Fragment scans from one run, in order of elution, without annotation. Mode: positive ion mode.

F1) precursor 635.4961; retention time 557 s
# ++++ (>70%)
635.497
# +++ (30-70%)
115.084, 137.065, 367.296
# ++ (10-30%)
116.067, 159.075, 323.267, 349.283, 363.261, 521.416

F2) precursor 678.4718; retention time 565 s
# ++++ (>70%)
353.267
# +++ (30-70%)
354.269
# ++ (10-30%)
83.080, 102.063, 109.100, 184.081, 280.259, 321.359, 539.456, 613.453

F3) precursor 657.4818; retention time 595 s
# ++++ (>70%)
519.440
# ++ (10-30%)
149.128, 311.257, 385.239, 386.257, 520.445
# + (<10%)
121.098, 137.066, 164.004, 547.439

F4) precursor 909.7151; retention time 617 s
# ++++ (>70%)
909.716
# +++ (30-70%)
174.141, 283.019, 439.197, 492.370, 589.481, 907.694, 907.738
# ++ (10-30%)
277.210, 641.488

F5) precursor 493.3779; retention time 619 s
# ++++ (>70%)
405.327, 433.320
# +++ (30-70%)
406.329, 434.328, 451.331, 452.334
# ++ (10-30%)
114.090, 212.045, 214.067, 438.104

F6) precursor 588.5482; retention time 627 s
# ++++ (>70%)
588.552
# ++ (10-30%)
140.092, 143.011, 189.109, 255.118, 310.242, 337.328, 426.411, 534.517, 585.623

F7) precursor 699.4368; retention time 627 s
# ++++ (>70%)
641.485
# +++ (30-70%)
184.070, 239.229, 339.287, 385.286, 642.474
# ++ (10-30%)
143.082, 265.253, 605.537, 695.631

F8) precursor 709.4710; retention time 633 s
# ++++ (>70%)
641.484
# +++ (30-70%)
184.070, 353.269, 642.489
# ++ (10-30%)
109.097, 231.054, 272.244, 280.269, 538.552, 595.478

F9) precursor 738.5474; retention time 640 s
# ++++ (>70%)
738.547
# +++ (30-70%)
184.072
# ++ (10-30%)
164.003, 185.075, 599.505, 667.496, 735.437, 735.571
# + (<10%)
86.096, 668.499

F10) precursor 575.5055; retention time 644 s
# ++++ (>70%)
575.511
# ++ (10-30%)
132.106, 176.104, 215.188, 321.095, 349.316, 442.215, 534.439, 572.585, 573.490

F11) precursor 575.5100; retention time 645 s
# ++++ (>70%)
575.512
# ++ (10-30%)
349.315, 391.337, 573.492
# + (<10%)
125.083, 209.137, 260.968, 334.847, 392.360, 573.398

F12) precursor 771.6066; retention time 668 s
# ++++ (>70%)
184.072
# ++ (10-30%)
101.061, 109.095, 164.007, 200.126, 349.243, 628.537, 641.474, 726.517, 768.578

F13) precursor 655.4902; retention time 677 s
# ++++ (>70%)
655.488
# ++ (10-30%)
339.281, 373.718
# + (<10%)
83.082, 114.071, 135.109, 138.137, 177.113, 283.272, 375.257

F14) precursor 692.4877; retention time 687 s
# ++++ (>70%)
692.484
# ++ (10-30%)
137.063, 417.305, 454.263, 689.542, 690.543, 690.705
# + (<10%)
334.242, 408.257, 461.259

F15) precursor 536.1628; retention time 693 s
# ++++ (>70%)
282.277
# +++ (30-70%)
147.062
# ++ (10-30%)
134.101, 135.001, 149.042, 281.051, 281.289, 283.052, 299.060, 496.317

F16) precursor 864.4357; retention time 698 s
# ++++ (>70%)
864.438
# ++ (10-30%)
119.084, 133.065, 141.103, 428.253, 429.244, 574.295
# + (<10%)
120.087, 197.077, 693.587

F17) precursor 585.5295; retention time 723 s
# ++++ (>70%)
585.531
# ++ (10-30%)
582.594, 583.606
# + (<10%)
101.073, 115.081, 143.080, 176.077, 266.280, 269.870, 459.324

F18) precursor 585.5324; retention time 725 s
# ++++ (>70%)
585.533
# ++ (10-30%)
127.020, 165.114, 172.083, 180.980, 276.028, 353.355, 557.433, 582.593, 583.372

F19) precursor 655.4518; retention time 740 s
# ++++ (>70%)
587.462
# +++ (30-70%)
588.471
# ++ (10-30%)
144.071, 152.013, 164.008, 221.152, 352.257, 418.043, 495.438, 541.023

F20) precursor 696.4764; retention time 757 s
# ++++ (>70%)
560.500
# +++ (30-70%)
561.505, 694.629
# ++ (10-30%)
115.086, 247.252, 396.324, 514.447, 560.553, 562.513, 693.508

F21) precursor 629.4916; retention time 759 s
# ++++ (>70%)
560.501
# +++ (30-70%)
561.504
# ++ (10-30%)
626.563, 627.567
# + (<10%)
90.972, 95.085, 115.081, 367.363, 408.337, 625.599

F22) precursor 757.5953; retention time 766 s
# ++++ (>70%)
184.071
# ++ (10-30%)
120.969, 146.980, 184.126, 551.497, 574.483, 693.508, 697.468, 755.677, 757.593

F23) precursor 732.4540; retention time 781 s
# ++++ (>70%)
732.453
# +++ (30-70%)
184.072, 687.446
# ++ (10-30%)
184.100, 185.074, 413.210, 478.226, 479.231, 607.395, 688.444

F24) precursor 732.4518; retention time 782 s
# ++++ (>70%)
184.071, 732.454
# +++ (30-70%)
687.444
# ++ (10-30%)
167.976, 185.991, 186.076, 413.206, 478.232, 688.442, 689.438

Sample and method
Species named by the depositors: Homo sapiens
Mass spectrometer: maXis
Preparation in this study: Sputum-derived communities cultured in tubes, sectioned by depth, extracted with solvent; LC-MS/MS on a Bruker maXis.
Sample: material: sputum culture section; treatment: untreated
Study: 3D WinCF Tubes
